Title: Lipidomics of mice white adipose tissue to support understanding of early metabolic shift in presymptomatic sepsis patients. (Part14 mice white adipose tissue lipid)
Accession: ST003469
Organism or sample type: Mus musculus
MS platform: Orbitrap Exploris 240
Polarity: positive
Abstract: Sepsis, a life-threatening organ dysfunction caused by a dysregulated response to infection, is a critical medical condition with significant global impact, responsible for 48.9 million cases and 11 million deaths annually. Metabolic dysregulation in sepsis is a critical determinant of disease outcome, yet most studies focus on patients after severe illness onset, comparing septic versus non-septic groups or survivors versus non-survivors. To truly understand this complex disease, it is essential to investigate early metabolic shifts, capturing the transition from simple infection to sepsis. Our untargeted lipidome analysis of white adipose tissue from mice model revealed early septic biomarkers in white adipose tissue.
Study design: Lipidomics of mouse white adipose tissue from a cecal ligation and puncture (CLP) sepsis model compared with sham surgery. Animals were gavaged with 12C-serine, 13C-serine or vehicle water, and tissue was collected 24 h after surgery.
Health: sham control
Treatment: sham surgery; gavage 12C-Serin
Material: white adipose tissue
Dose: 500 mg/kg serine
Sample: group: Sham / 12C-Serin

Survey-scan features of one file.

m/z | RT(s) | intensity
803.589 | 941 | 1.2e5
862.698 | 942 | 3.7e5
858.750 | 942 | 3.5e5
1188.384 | 942 | 1.2e5
878.673 | 943 | 2.4e5
796.740 | 944 | 3.1e5
761.606 | 944 | 1.2e5
766.692 | 945 | 1.1e6
952.274 | 945 | 6.8e5
771.647 | 945 | 6.3e5
740.676 | 945 | 5.3e5
778.609 | 945 | 2.8e5
787.622 | 945 | 2.5e5
745.629 | 945 | 2.2e5
610.541 | 945 | 1.2e5
952.774 | 945 | 1.4e6
856.739 | 945 | 1.2e6
861.695 | 945 | 6.5e5
822.753 | 945 | 6.3e5
877.669 | 945 | 4.1e5
808.739 | 945 | 2.5e5
1304.440 | 945 | 2.1e5
278.893 | 945 | 1.6e5
882.755 | 946 | 1.2e6
887.710 | 946 | 5.5e5
903.684 | 946 | 4.1e5
779.243 | 946 | 1.2e5
813.637 | 947 | 1.2e6
834.754 | 947 | 1.1e6
774.566 | 947 | 2.3e5
473.377 | 947 | 2.0e5
817.608 | 947 | 1.8e5
811.104 | 947 | 1.6e5
833.735 | 947 | 1.3e5
216.923 | 947 | 1.3e5
859.753 | 948 | 3.7e5
1002.848 | 948 | 3.7e5
967.715 | 948 | 2.9e5
911.666 | 948 | 1.8e5
628.499 | 948 | 1.5e5
543.340 | 948 | 1.5e5
656.400 | 948 | 1.3e5
894.808 | 948 | 1.2e5
941.699 | 948 | 1.3e6
962.818 | 948 | 1.0e6
948.800 | 948 | 9.5e5
951.742 | 948 | 3.2e5
988.833 | 948 | 1.7e5
694.521 | 948 | 1.5e5
733.547 | 948 | 1.4e5
908.656 | 949 | 2.1e5
331.248 | 949 | 1.3e5
377.326 | 949 | 1.3e5
637.017 | 950 | 4.2e5
764.573 | 950 | 2.4e5
1273.029 | 950 | 2.0e5
836.956 | 950 | 1.5e5
304.300 | 950 | 3.0e5
740.221 | 950 | 2.6e5
943.698 | 951 | 8.2e5
934.673 | 951 | 5.7e5
295.957 | 951 | 3.8e5
300.145 | 952 | 7.0e5
228.105 | 952 | 4.0e5
496.421 | 952 | 2.6e5
790.587 | 952 | 2.4e5
989.283 | 952 | 1.0e6
484.385 | 953 | 3.1e5
911.784 | 954 | 1.0e6
969.715 | 954 | 9.7e5
224.196 | 954 | 5.8e5
599.504 | 954 | 4.7e5
424.363 | 954 | 3.7e5
937.797 | 955 | 1.1e6
897.866 | 955 | 1.0e6
910.785 | 955 | 1.0e6
959.684 | 955 | 9.6e5
780.708 | 955 | 6.3e5
879.739 | 955 | 5.2e5
875.766 | 955 | 4.5e5
556.442 | 955 | 4.0e5
875.655 | 955 | 3.8e5
512.416 | 955 | 3.0e5
227.450 | 956 | 5.6e5
754.691 | 956 | 3.9e5
806.723 | 956 | 1.3e6
495.429 | 956 | 5.9e5
728.659 | 957 | 1.3e6
862.784 | 957 | 6.0e5
304.300 | 957 | 2.8e5
976.833 | 958 | 1.1e6
925.726 | 958 | 9.7e5
989.846 | 958 | 8.1e5
1002.849 | 958 | 7.3e5
951.742 | 958 | 6.8e5
962.818 | 958 | 5.8e5
220.935 | 958 | 1.5e5
889.805 | 958 | 8.4e5
941.699 | 958 | 5.7e5
967.714 | 958 | 5.1e5
760.554 | 958 | 1.6e5
837.694 | 959 | 1.2e6
853.668 | 959 | 5.2e5
744.683 | 959 | 2.4e5
473.377 | 959 | 1.9e5
239.103 | 959 | 1.2e5
739.551 | 960 | 1.3e5
1026.793 | 961 | 1.2e6
721.552 | 961 | 8.1e5
708.512 | 961 | 2.5e5
1030.791 | 961 | 2.1e5
496.421 | 961 | 2.1e5
1026.293 | 962 | 5.9e5
344.228 | 962 | 1.6e5
782.081 | 962 | 1.6e5
217.105 | 962 | 1.5e5
288.922 | 962 | 4.5e5
741.653 | 962 | 1.9e5
216.923 | 962 | 1.3e5
226.952 | 963 | 2.5e5
1217.389 | 963 | 1.4e5
240.096 | 964 | 2.4e5
432.281 | 964 | 2.0e5
1350.372 | 964 | 1.7e5
685.436 | 964 | 1.6e5
824.769 | 964 | 7.1e5
1004.864 | 964 | 5.5e5
953.758 | 964 | 5.1e5
969.731 | 964 | 4.5e5
990.850 | 964 | 3.0e5
1351.375 | 964 | 2.9e5
223.064 | 964 | 2.4e5
283.175 | 964 | 1.9e5
660.488 | 964 | 1.6e5
753.062 | 964 | 1.5e5
543.340 | 964 | 1.3e5
610.625 | 964 | 1.2e5
832.607 | 964 | 1.2e5
964.833 | 965 | 1.3e6
950.814 | 965 | 1.2e6
836.771 | 965 | 1.1e6
815.652 | 965 | 8.4e5
810.755 | 965 | 2.7e5
452.395 | 965 | 1.7e5
724.041 | 965 | 1.5e5
908.552 | 965 | 1.3e5
700.427 | 965 | 1.2e5
768.708 | 966 | 1.2e6
910.785 | 966 | 6.3e5
440.358 | 966 | 2.8e5
861.768 | 967 | 5.4e5
887.784 | 968 | 1.1e6
211.691 | 968 | 5.0e5
974.817 | 969 | 5.0e5
700.597 | 970 | 1.2e6
944.851 | 970 | 1.0e6
945.715 | 970 | 1.0e6
227.450 | 970 | 8.5e5
228.105 | 970 | 6.7e5
218.446 | 970 | 6.7e5
218.190 | 970 | 5.4e5
218.195 | 971 | 1.0e6
224.699 | 971 | 9.8e5
599.504 | 971 | 9.2e5
601.519 | 971 | 6.8e5
912.799 | 972 | 1.3e6
224.693 | 972 | 7.3e5
575.504 | 972 | 7.0e5
361.366 | 972 | 4.7e5
782.722 | 973 | 8.4e5
962.704 | 973 | 8.0e5
809.741 | 973 | 6.4e5
978.848 | 974 | 9.7e5
927.743 | 974 | 6.4e5
304.300 | 974 | 2.9e5
966.847 | 975 | 1.3e6
945.730 | 975 | 1.3e6
808.739 | 975 | 1.2e6
864.800 | 975 | 5.3e5
838.786 | 975 | 3.9e5
943.718 | 975 | 3.7e5
368.425 | 975 | 2.4e5
1005.870 | 975 | 2.3e5
787.677 | 975 | 2.3e5
445.120 | 975 | 1.9e5
684.203 | 975 | 1.8e5
332.331 | 975 | 1.6e5
705.583 | 976 | 3.9e5
813.695 | 976 | 3.5e5
810.748 | 976 | 2.1e5
614.484 | 976 | 2.0e5
396.332 | 976 | 1.8e5
660.489 | 976 | 1.7e5
736.754 | 976 | 1.5e5
220.935 | 976 | 1.5e5
278.893 | 976 | 1.3e5
937.789 | 976 | 1.2e5
564.359 | 976 | 1.2e5
759.227 | 976 | 1.2e5
1100.311 | 976 | 4.2e5
876.801 | 977 | 9.4e5
855.684 | 977 | 8.9e5
491.309 | 977 | 1.2e5
721.579 | 978 | 3.6e5
226.952 | 978 | 2.9e5
459.362 | 978 | 1.8e5
408.368 | 978 | 1.2e5
951.820 | 979 | 5.6e5
955.773 | 979 | 3.6e5
371.240 | 979 | 2.6e5
728.659 | 979 | 1.3e5
1006.879 | 980 | 3.2e5
440.358 | 980 | 1.7e5
972.751 | 980 | 1.6e5
992.864 | 980 | 1.5e5
968.862 | 980 | 8.5e5
917.758 | 980 | 6.2e5
288.922 | 980 | 4.6e5
933.731 | 980 | 3.7e5
685.436 | 980 | 1.4e5
752.562 | 980 | 1.3e5
216.923 | 981 | 1.6e5
742.674 | 982 | 1.5e5
833.747 | 983 | 8.3e5
1137.822 | 983 | 6.8e5
722.528 | 983 | 3.3e5
297.083 | 983 | 2.3e5
258.098 | 983 | 2.2e5
817.669 | 983 | 2.2e5
855.813 | 983 | 1.2e6
870.833 | 983 | 8.5e5
801.695 | 983 | 5.4e5
913.892 | 983 | 5.4e5
570.547 | 983 | 3.0e5
702.214 | 983 | 2.1e5
843.683 | 984 | 1.3e6
482.405 | 985 | 4.3e5
854.809 | 985 | 3.8e5
663.454 | 987 | 1.2e6
947.730 | 987 | 1.1e6
575.503 | 987 | 8.1e5
227.451 | 987 | 7.6e5
218.699 | 987 | 7.1e5
601.519 | 987 | 9.7e5
941.827 | 987 | 9.4e5
558.423 | 987 | 5.1e5
680.480 | 988 | 6.1e5
1175.831 | 989 | 1.2e6
1177.331 | 989 | 7.5e5
968.864 | 989 | 1.3e6
954.847 | 989 | 1.2e6
810.755 | 990 | 7.8e5
949.750 | 990 | 3.2e5
708.512 | 990 | 2.1e5
991.736 | 990 | 1.9e5
947.746 | 991 | 8.4e5
596.223 | 991 | 1.3e5
671.243 | 991 | 1.2e5
1011.306 | 991 | 2.0e5
868.647 | 991 | 1.2e5
706.586 | 992 | 1.4e5
278.893 | 992 | 1.2e5
815.710 | 993 | 4.0e5
831.683 | 993 | 1.7e5
841.726 | 993 | 8.5e5
866.817 | 993 | 5.3e5
811.758 | 993 | 4.4e5
894.841 | 993 | 2.0e5
685.436 | 993 | 1.7e5
514.395 | 993 | 1.2e5
919.852 | 994 | 1.1e6
883.715 | 994 | 7.6e5
857.700 | 994 | 3.6e5
1211.338 | 995 | 1.8e5
684.203 | 995 | 1.3e5
909.731 | 995 | 8.9e5
946.872 | 995 | 4.4e5
914.817 | 996 | 1.3e6
970.880 | 996 | 6.3e5
919.773 | 996 | 6.2e5
935.746 | 996 | 3.2e5
1010.897 | 997 | 1.2e5
216.923 | 997 | 1.7e5
1048.815 | 998 | 1.9e5
1249.350 | 1001 | 4.4e5
463.131 | 1001 | 2.6e5
220.935 | 1001 | 1.7e5
917.828 | 1001 | 5.6e5
804.489 | 1001 | 3.0e5
892.542 | 1001 | 2.3e5
810.600 | 1001 | 2.2e5
616.463 | 1001 | 2.2e5
752.562 | 1001 | 2.2e5
965.725 | 1001 | 2.1e5
740.220 | 1001 | 2.0e5
790.587 | 1001 | 1.9e5
695.021 | 1001 | 1.8e5
873.769 | 1001 | 1.8e5
602.448 | 1001 | 1.7e5
829.725 | 1002 | 8.7e5
866.818 | 1002 | 6.7e5
722.528 | 1002 | 3.8e5
577.519 | 1002 | 3.2e5
845.700 | 1002 | 2.9e5
939.713 | 1002 | 2.7e5
610.184 | 1002 | 2.5e5
760.463 | 1002 | 2.4e5
274.274 | 1002 | 2.2e5
600.468 | 1002 | 2.2e5
598.452 | 1002 | 2.1e5
584.473 | 1002 | 2.0e5
644.494 | 1002 | 1.8e5
744.452 | 1002 | 1.7e5
730.536 | 1002 | 1.7e5
224.128 | 1002 | 1.6e5
776.471 | 1002 | 1.5e5
709.516 | 1002 | 1.4e5
446.120 | 1002 | 1.4e5
203.086 | 1003 | 4.5e5
966.734 | 1003 | 3.9e5
297.082 | 1003 | 2.7e5
556.442 | 1003 | 2.4e5
603.535 | 1003 | 2.3e5
344.228 | 1003 | 2.1e5
776.233 | 1003 | 1.9e5
227.449 | 1003 | 1.7e5
533.280 | 1003 | 1.7e5
788.479 | 1003 | 1.7e5
426.343 | 1003 | 1.6e5
408.368 | 1003 | 1.6e5
396.332 | 1003 | 1.5e5
716.520 | 1003 | 1.4e5
299.062 | 1003 | 1.4e5
536.165 | 1003 | 1.4e5
587.868 | 1003 | 1.3e5
636.980 | 1003 | 1.2e5
438.379 | 1003 | 3.3e5
955.850 | 1003 | 3.2e5
470.368 | 1003 | 3.2e5
702.214 | 1003 | 3.0e5
992.745 | 1003 | 2.8e5
798.264 | 1003 | 2.6e5
520.333 | 1003 | 2.3e5
331.248 | 1003 | 2.3e5
528.411 | 1003 | 2.2e5
975.760 | 1003 | 2.2e5
758.222 | 1003 | 2.1e5
720.537 | 1003 | 2.1e5
839.623 | 1003 | 2.0e5
514.395 | 1003 | 1.9e5
759.568 | 1003 | 1.9e5
643.484 | 1003 | 1.9e5
970.880 | 1004 | 1.1e6
956.863 | 1004 | 7.5e5
949.761 | 1004 | 7.3e5
750.556 | 1004 | 3.5e5
728.537 | 1004 | 3.4e5
764.571 | 1004 | 2.6e5
745.546 | 1004 | 2.3e5
781.582 | 1004 | 2.2e5
662.832 | 1004 | 2.1e5
943.845 | 1005 | 4.2e5
724.043 | 1005 | 1.4e5
499.314 | 1005 | 1.3e5
702.538 | 1005 | 1.3e5
440.358 | 1005 | 2.1e5
758.666 | 1005 | 1.7e5
1285.860 | 1006 | 3.1e5
1289.857 | 1007 | 1.4e5
636.557 | 1009 | 1.2e6
610.541 | 1009 | 9.6e5
634.541 | 1009 | 8.5e5
879.742 | 1009 | 8.3e5
844.742 | 1009 | 7.6e5
664.457 | 1009 | 5.4e5
288.922 | 1009 | 5.1e5
943.851 | 1009 | 4.6e5
922.791 | 1009 | 3.6e5
705.583 | 1009 | 3.2e5
681.484 | 1009 | 3.2e5
638.572 | 1009 | 3.2e5
368.425 | 1009 | 3.2e5
468.390 | 1009 | 3.1e5
496.421 | 1009 | 2.5e5
615.492 | 1009 | 2.4e5
424.363 | 1009 | 2.2e5
540.447 | 1009 | 2.1e5
924.270 | 1009 | 2.0e5
1072.300 | 1009 | 1.8e5
672.411 | 1009 | 1.8e5
239.103 | 1009 | 1.6e5
765.578 | 1009 | 1.5e5
610.625 | 1009 | 1.4e5
527.435 | 1009 | 1.4e5
278.893 | 1009 | 1.4e5
864.526 | 1009 | 1.3e5
628.500 | 1009 | 1.2e5
852.250 | 1009 | 1.2e5
908.552 | 1009 | 1.2e5
851.252 | 1009 | 1.2e5
